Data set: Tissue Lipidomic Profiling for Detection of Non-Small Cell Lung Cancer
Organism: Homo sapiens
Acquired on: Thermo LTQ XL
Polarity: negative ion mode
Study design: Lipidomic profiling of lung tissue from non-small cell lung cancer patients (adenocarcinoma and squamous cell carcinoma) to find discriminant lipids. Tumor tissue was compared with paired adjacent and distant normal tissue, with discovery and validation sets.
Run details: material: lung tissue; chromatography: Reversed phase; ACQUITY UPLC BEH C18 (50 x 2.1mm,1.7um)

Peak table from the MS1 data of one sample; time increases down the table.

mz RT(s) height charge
308.9846 850 1.1e5 -
269.9602 850 9.9e4 -
159.8929 850 9.5e4 -
256.9552 850 9.0e4 -
481.1234 850 8.8e4 -
146.9650 850 8.3e4 -
122.0348 850 8.0e4 -
407.1694 850 7.8e4 -
886.6560 851 7.2e5 1
372.1402 851 4.3e5 -
942.7193 851 3.1e5 1
181.0625 851 1.9e5 -
709.6552 851 1.3e5 -
154.9728 851 1.1e5 -
471.1305 851 9.9e4 -
787.6422 851 9.6e4 -
160.8918 851 9.3e4 -
360.9542 851 8.1e4 -
157.0508 851 7.8e4 -
144.0556 851 7.7e4 -
587.5053 852 7.0e5 1
146.0237 852 6.8e5 1
890.6871 852 6.3e5 1
672.6079 852 4.9e5 -
699.6273 852 3.9e5 -
698.9118 852 3.3e5 -
878.6650 852 1.3e5 -
198.9413 852 1.1e5 -
225.0126 852 8.4e4 -
275.0355 852 7.8e4 -
916.7030 854 8.6e5 1
875.7235 854 5.5e5 1
415.1099 854 9.9e4 -
860.6961 855 1.5e5 -
955.7115 856 1.1e6 1
297.0474 856 8.0e5 -
224.0273 856 7.4e5 -
225.0250 856 5.4e5 -
240.0583 856 5.0e5 -
877.6939 856 4.2e5 1
